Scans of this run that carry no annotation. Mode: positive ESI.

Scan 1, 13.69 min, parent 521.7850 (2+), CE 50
{117.965, 204}
{129.103, 708}
{177.656, 187}
{228.350, 172}
{228.411, 1000}
{228.453, 158}
{272.110, 251}
{576.337, 173}
{616.342, 230}
{1004.505, 209}

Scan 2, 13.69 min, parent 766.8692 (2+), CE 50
{171.076, 436}
{228.411, 524}
{1090.523, 1000}
{1091.523, 417}

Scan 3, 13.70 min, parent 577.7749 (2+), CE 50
{120.935, 561}
{125.781, 507}
{129.102, 909}
{173.129, 680}
{228.406, 1000}
{228.433, 930}
{229.034, 511}
{242.665, 528}
{333.296, 445}

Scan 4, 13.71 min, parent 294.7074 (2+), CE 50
{72.081, 1000}
{84.081, 732}
{86.096, 609}
{112.482, 49}
{129.102, 629}
{130.087, 68}
{147.114, 52}
{185.166, 71}
{228.418, 386}
{230.152, 57}
{376.259, 86}
{489.341, 57}
{495.025, 62}

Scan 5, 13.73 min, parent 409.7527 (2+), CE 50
{86.097, 545}
{129.103, 1000}
{140.070, 417}
{203.102, 366}
{228.417, 718}
{230.149, 258}
{231.098, 282}
{244.843, 300}
{701.458, 337}

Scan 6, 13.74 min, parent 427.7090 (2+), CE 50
{94.770, 193}
{106.733, 188}
{155.045, 413}
{228.400, 873}
{228.433, 1000}
{328.085, 212}
{336.961, 211}
{443.267, 186}
{483.199, 392}
{590.333, 199}
{603.375, 198}
{611.255, 296}
{681.582, 209}

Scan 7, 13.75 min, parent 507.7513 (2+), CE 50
{129.103, 127}
{146.285, 123}
{189.491, 152}
{228.412, 1000}
{503.835, 158}
{566.483, 123}
{615.782, 153}

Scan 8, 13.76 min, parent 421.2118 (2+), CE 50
{94.582, 395}
{132.639, 414}
{197.104, 470}
{228.403, 1000}
{228.433, 596}
{265.251, 412}
{311.955, 432}
{349.211, 453}
{580.179, 459}

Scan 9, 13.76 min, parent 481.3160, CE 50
{58.065, 389}
{84.081, 134}
{168.069, 412}
{225.127, 1000}

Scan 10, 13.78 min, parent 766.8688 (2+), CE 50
{159.076, 490}
{171.078, 289}
{188.938, 249}
{228.417, 1000}
{290.142, 230}
{524.605, 283}
{573.968, 264}
{859.843, 285}
{1090.529, 593}

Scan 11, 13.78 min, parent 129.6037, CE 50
{84.044, 48}
{84.081, 1000}

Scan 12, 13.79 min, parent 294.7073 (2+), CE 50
{69.070, 43}
{72.081, 1000}
{84.081, 702}
{86.096, 483}
{129.102, 598}
{130.087, 64}
{147.113, 54}
{185.165, 77}
{228.417, 178}
{230.150, 71}
{376.253, 50}
{489.340, 45}

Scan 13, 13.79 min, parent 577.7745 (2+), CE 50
{127.086, 198}
{129.102, 374}
{143.082, 181}
{147.113, 172}
{171.076, 212}
{228.416, 1000}
{388.219, 155}
{793.700, 189}
{1119.199, 145}
{1138.788, 144}

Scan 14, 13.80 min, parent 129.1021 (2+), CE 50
{51.057, 80}
{55.054, 180}
{57.070, 61}
{64.563, 187}
{78.560, 274}
{84.081, 1000}
{85.040, 54}
{92.558, 151}
{112.076, 51}
{113.035, 51}
{120.589, 338}
{121.091, 43}
{129.102, 167}
{139.086, 75}
{141.102, 41}
{169.097, 94}
{223.145, 57}
{228.407, 70}

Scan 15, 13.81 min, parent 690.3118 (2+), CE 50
{148.940, 85}
{187.108, 81}
{228.418, 1000}
{264.263, 67}
{280.287, 74}
{430.423, 84}

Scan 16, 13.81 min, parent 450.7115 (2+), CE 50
{106.639, 62}
{124.751, 65}
{134.676, 67}
{155.223, 60}
{228.418, 1000}
{265.461, 75}
{591.299, 82}
{632.228, 84}

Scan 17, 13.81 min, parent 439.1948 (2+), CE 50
{93.961, 160}
{113.070, 184}
{124.039, 1000}
{129.102, 338}
{147.656, 158}
{188.039, 185}
{216.233, 152}
{228.401, 570}
{228.433, 751}
{303.867, 187}
{673.327, 492}
{683.358, 174}

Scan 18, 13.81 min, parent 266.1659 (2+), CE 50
{60.350, 44}
{64.025, 48}
{70.065, 147}
{73.374, 47}
{84.081, 1000}
{91.574, 44}
{98.131, 46}
{109.985, 54}
{110.071, 343}
{129.102, 71}
{146.619, 50}
{171.691, 53}
{175.120, 68}
{212.973, 48}
{228.417, 314}
{249.133, 92}
{290.145, 121}
{403.231, 78}

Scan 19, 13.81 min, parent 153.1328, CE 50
{49.998, 103}
{58.077, 103}
{84.081, 140}
{89.097, 1000}

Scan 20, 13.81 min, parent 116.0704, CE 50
{70.065, 1000}
{116.071, 224}

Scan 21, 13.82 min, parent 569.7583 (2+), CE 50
{129.562, 512}
{165.142, 544}
{187.109, 712}
{228.404, 696}
{228.429, 1000}
{245.051, 572}
{328.284, 646}

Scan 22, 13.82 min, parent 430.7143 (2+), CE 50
{115.054, 232}
{128.091, 253}
{132.326, 253}
{137.784, 229}
{167.918, 270}
{185.910, 257}
{228.408, 1000}
{381.345, 261}

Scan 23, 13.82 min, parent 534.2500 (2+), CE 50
{127.087, 416}
{162.695, 380}
{184.036, 426}
{189.086, 564}
{226.582, 352}
{228.381, 824}
{228.397, 536}
{228.436, 1000}
{228.503, 361}
{242.125, 369}
{260.161, 379}
{481.253, 457}
{899.028, 400}
{945.960, 446}

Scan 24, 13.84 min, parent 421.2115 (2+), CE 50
{94.768, 156}
{109.052, 159}
{130.264, 158}
{228.410, 1000}
{228.440, 325}
{735.780, 193}

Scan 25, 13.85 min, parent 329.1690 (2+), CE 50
{70.065, 308}
{78.405, 141}
{84.044, 1000}
{84.081, 521}
{84.895, 144}
{86.643, 143}
{102.055, 197}
{129.102, 281}
{136.304, 126}
{228.428, 708}
{261.912, 134}

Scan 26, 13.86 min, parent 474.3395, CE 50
{70.065, 1000}
{84.081, 703}
{130.022, 449}
{235.874, 380}
{426.708, 435}

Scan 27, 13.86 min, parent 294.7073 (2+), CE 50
{64.230, 45}
{72.081, 1000}
{84.081, 811}
{86.096, 600}
{125.539, 43}
{129.102, 617}
{130.086, 101}
{147.113, 66}
{176.326, 43}
{185.165, 83}
{228.405, 148}
{228.435, 73}
{230.150, 99}
{346.116, 40}
{376.257, 53}
{378.517, 41}
{492.727, 43}

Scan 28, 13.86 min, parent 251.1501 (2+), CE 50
{70.241, 41}
{82.052, 111}
{83.061, 54}
{84.080, 53}
{86.096, 228}
{110.071, 1000}
{138.066, 46}
{166.062, 183}
{178.134, 233}
{223.157, 87}
{228.417, 282}
{234.125, 62}
{251.150, 446}

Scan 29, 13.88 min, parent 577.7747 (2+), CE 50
{121.086, 171}
{127.088, 196}
{131.630, 175}
{147.113, 206}
{171.077, 404}
{202.186, 170}
{205.320, 171}
{227.681, 195}
{228.409, 1000}
{228.439, 359}
{242.114, 276}
{1125.824, 202}

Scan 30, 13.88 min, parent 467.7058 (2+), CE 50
{114.382, 99}
{122.941, 88}
{124.039, 570}
{132.794, 84}
{143.081, 85}
{228.417, 1000}
{315.513, 93}
{353.074, 84}
{411.292, 87}
{447.579, 88}
{730.336, 203}
{868.046, 97}

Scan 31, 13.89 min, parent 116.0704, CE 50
{70.065, 1000}
{116.071, 202}

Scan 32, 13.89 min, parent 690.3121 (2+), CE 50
{143.081, 181}
{171.076, 145}
{187.108, 336}
{228.412, 1000}
{357.178, 110}
{399.669, 64}
{406.792, 60}
{454.228, 218}
{581.639, 57}
{628.264, 92}
{798.342, 184}
{926.415, 68}

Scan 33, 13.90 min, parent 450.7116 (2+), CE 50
{96.281, 103}
{142.070, 99}
{228.408, 1000}
{228.439, 252}
{236.181, 107}
{303.625, 111}
{384.317, 99}
{422.922, 100}

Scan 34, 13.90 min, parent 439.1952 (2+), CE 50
{95.741, 239}
{124.039, 574}
{129.103, 264}
{156.475, 234}
{180.470, 243}
{223.029, 256}
{228.402, 1000}
{228.434, 721}
{241.689, 279}

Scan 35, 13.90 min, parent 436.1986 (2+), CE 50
{95.177, 129}
{119.185, 133}
{156.428, 147}
{187.107, 276}
{228.423, 1000}
{259.021, 129}
{270.855, 129}
{334.380, 135}
{523.849, 129}
{685.304, 248}
{774.728, 163}

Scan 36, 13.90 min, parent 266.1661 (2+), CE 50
{59.643, 118}
{61.367, 107}
{63.749, 119}
{70.065, 203}
{73.862, 103}
{78.956, 114}
{84.081, 1000}
{85.397, 112}
{92.607, 129}
{96.787, 122}
{109.703, 121}
{110.071, 709}
{196.028, 112}
{222.040, 135}
{228.416, 513}
{233.388, 114}
{249.134, 300}
{394.510, 109}

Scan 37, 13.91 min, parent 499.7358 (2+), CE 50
{141.066, 108}
{147.176, 87}
{154.850, 88}
{176.369, 96}
{204.277, 83}
{228.397, 365}
{228.429, 1000}
{307.088, 92}
{332.551, 85}
{438.871, 104}
{473.243, 232}
{668.420, 89}
{872.612, 90}

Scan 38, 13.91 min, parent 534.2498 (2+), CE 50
{115.426, 180}
{126.171, 185}
{189.084, 187}
{228.418, 1000}
{450.939, 196}
{624.382, 238}

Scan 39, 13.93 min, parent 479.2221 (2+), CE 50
{108.863, 232}
{228.400, 564}
{228.432, 1000}
{247.193, 249}
{366.929, 244}
{895.354, 226}

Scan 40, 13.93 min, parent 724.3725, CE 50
{112.087, 240}
{127.087, 322}
{143.104, 129}
{169.108, 281}
{181.872, 141}
{197.104, 150}
{383.749, 135}
{511.251, 167}
{623.018, 143}
{707.348, 260}
{724.367, 1000}

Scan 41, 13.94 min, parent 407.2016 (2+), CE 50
{86.060, 426}
{92.265, 142}
{112.784, 150}
{129.647, 129}
{150.739, 150}
{228.410, 1000}
{407.202, 310}
{456.503, 161}

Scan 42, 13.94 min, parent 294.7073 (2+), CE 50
{72.081, 206}
{84.081, 1000}
{86.097, 211}
{88.207, 78}
{129.103, 266}
{228.398, 337}
{228.430, 856}
{265.834, 97}

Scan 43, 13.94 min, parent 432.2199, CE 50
{70.065, 903}
{86.060, 1000}
{143.082, 370}
{171.076, 337}
{432.217, 350}

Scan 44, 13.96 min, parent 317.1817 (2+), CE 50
{70.065, 1000}
{84.081, 207}
{127.087, 631}
{129.101, 154}
{178.265, 156}
{195.378, 121}
{228.424, 726}
{267.617, 133}
{338.660, 130}

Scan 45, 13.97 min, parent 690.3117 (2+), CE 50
{143.082, 423}
{155.082, 149}
{171.077, 452}
{187.107, 1000}
{222.448, 161}
{228.406, 171}
{228.429, 266}
{357.171, 282}
{448.200, 333}
{454.227, 436}
{624.298, 203}
{628.265, 260}
{756.328, 250}
{798.339, 528}
{926.403, 182}
{1065.456, 216}
{1165.545, 148}
{1251.556, 156}

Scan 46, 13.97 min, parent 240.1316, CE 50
{84.081, 499}
{146.158, 447}
{151.085, 608}
{174.816, 456}
{240.133, 1000}

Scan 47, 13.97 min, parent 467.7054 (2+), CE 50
{110.072, 197}
{120.632, 215}
{120.709, 203}
{124.039, 1000}
{194.328, 188}
{223.481, 210}
{228.400, 611}
{228.432, 923}
{241.551, 205}
{730.339, 388}
{764.554, 225}
{931.420, 233}

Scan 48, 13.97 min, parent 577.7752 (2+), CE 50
{129.103, 442}
{141.511, 323}
{228.402, 1000}
{228.434, 839}
{809.076, 284}
{1044.269, 320}

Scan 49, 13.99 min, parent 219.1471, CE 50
{56.049, 46}
{84.081, 980}
{85.084, 1000}
{130.087, 41}
{130.106, 76}
{131.090, 64}
{148.117, 51}
{202.127, 58}

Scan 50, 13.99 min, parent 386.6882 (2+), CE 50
{84.081, 343}
{86.060, 725}
{228.402, 1000}
{228.432, 664}
{600.506, 294}
{614.503, 295}

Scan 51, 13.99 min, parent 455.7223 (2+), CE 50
{112.087, 87}
{228.418, 1000}
{627.791, 83}
{639.321, 123}
{844.946, 81}

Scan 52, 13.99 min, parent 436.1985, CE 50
{62.309, 109}
{67.601, 103}
{68.557, 107}
{70.065, 717}
{70.070, 142}
{94.617, 126}
{102.143, 123}
{228.417, 1000}

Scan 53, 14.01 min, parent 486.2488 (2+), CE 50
{129.102, 772}
{140.310, 312}
{224.432, 335}
{228.422, 1000}
{247.523, 372}
{376.597, 394}
{631.354, 375}

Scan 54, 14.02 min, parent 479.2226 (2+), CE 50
{108.377, 642}
{119.962, 667}
{134.486, 702}
{153.352, 618}
{194.333, 591}
{228.427, 1000}

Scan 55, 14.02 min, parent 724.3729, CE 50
{86.060, 251}
{94.064, 135}
{112.087, 370}
{127.087, 363}
{147.076, 122}
{169.109, 355}
{197.104, 214}
{244.130, 224}
{253.019, 135}
{437.247, 140}
{453.028, 127}
{511.244, 297}
{624.950, 126}
{675.663, 147}
{707.348, 314}
{724.374, 1000}

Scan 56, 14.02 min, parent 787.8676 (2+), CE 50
{197.552, 277}
{202.746, 296}
{228.429, 1000}
{249.708, 355}
{344.667, 310}
{377.073, 380}
{423.017, 309}
{787.869, 808}
{861.972, 334}
{1333.572, 403}

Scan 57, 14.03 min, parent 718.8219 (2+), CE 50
{228.423, 1000}
{231.577, 61}
{472.314, 57}
{636.663, 62}

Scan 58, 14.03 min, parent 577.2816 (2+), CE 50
{128.107, 277}
{129.102, 1000}
{130.086, 700}
{147.113, 638}
{173.128, 528}
{208.632, 219}
{227.378, 185}
{228.412, 728}
{244.129, 321}
{245.113, 258}
{262.140, 812}
{359.155, 318}
{377.168, 601}
{476.234, 231}
{1066.227, 234}

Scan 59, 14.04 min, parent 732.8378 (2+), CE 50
{155.082, 478}
{202.377, 481}
{228.402, 904}
{228.431, 1000}
{674.466, 699}
{916.445, 808}
{1086.534, 822}

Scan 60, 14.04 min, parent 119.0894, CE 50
{45.379, 267}
{49.153, 218}
{73.079, 261}
{73.084, 1000}
{82.818, 252}
{91.835, 240}

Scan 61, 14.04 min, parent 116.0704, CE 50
{70.065, 1000}
{116.071, 210}

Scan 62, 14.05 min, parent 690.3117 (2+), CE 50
{143.081, 371}
{155.081, 216}
{171.077, 458}
{179.905, 202}
{187.107, 1000}
{228.419, 561}
{357.174, 372}
{454.229, 697}
{624.295, 216}
{628.276, 508}
{728.330, 264}
{798.340, 327}
{834.554, 192}
{934.377, 202}
{947.928, 198}
{1138.502, 229}
{1165.532, 197}

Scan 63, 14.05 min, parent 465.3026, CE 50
{70.065, 1000}
{84.081, 339}
{86.060, 614}
{126.075, 361}
{309.895, 322}

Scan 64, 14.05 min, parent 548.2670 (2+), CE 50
{129.102, 161}
{228.417, 1000}
{376.220, 102}
{494.082, 96}

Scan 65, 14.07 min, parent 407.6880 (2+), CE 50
{86.060, 107}
{108.324, 85}
{228.424, 1000}
{314.143, 78}
{339.126, 83}
{436.537, 82}
{718.625, 85}

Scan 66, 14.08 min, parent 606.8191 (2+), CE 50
{143.081, 156}
{147.824, 102}
{159.327, 108}
{171.076, 235}
{182.285, 102}
{213.425, 113}
{228.394, 248}
{228.425, 1000}
{378.403, 131}
{388.222, 151}
{459.458, 116}
{639.018, 118}
{797.426, 296}
{825.429, 131}

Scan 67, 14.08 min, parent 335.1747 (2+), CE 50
{77.474, 161}
{84.044, 213}
{86.060, 350}
{94.663, 154}
{115.087, 280}
{189.087, 291}
{194.327, 141}
{228.424, 1000}
{588.074, 149}

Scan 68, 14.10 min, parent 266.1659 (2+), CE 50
{70.065, 343}
{81.721, 150}
{84.081, 1000}
{88.039, 150}
{90.615, 140}
{110.071, 806}
{129.102, 210}
{201.626, 158}
{223.318, 142}
{228.417, 837}
{249.136, 292}
{314.082, 146}

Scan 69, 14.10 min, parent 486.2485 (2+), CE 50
{129.102, 287}
{157.187, 107}
{228.407, 1000}
{228.439, 257}
{269.121, 145}
{446.242, 151}
{512.398, 116}
{661.428, 121}

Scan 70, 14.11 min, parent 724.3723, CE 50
{112.087, 371}
{127.087, 291}
{141.104, 134}
{169.109, 328}
{197.105, 107}
{244.132, 183}
{414.195, 129}
{511.254, 233}
{707.349, 276}
{724.372, 1000}

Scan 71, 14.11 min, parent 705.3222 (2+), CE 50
{228.402, 1000}
{228.435, 624}
{317.704, 144}
{369.634, 148}
{409.189, 149}
{503.199, 158}
{736.287, 148}
{740.431, 140}

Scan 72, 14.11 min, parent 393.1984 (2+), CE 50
{84.081, 1000}
{86.060, 514}
{116.951, 123}
{129.102, 312}
{130.086, 226}
{153.066, 151}
{158.607, 128}
{195.076, 293}
{228.402, 235}
{228.429, 189}
{370.184, 247}
{540.258, 115}
{568.246, 210}
{611.286, 201}
{647.813, 144}

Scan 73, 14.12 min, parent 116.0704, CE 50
{70.065, 1000}
{116.070, 217}

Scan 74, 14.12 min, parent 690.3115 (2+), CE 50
{171.077, 514}
{187.108, 1000}
{228.404, 575}
{228.429, 437}
{253.190, 355}
{454.220, 350}
{488.725, 368}
{530.634, 335}
{628.269, 421}
{798.324, 544}
{1126.963, 554}

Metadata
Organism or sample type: Escherichia coli
Instrument: Thermo Orbitrap Exploris 240
Time: 4 h
Strain: clinical isolate
Material: culture supernatant
Treatment: untreated growth control
Dataset: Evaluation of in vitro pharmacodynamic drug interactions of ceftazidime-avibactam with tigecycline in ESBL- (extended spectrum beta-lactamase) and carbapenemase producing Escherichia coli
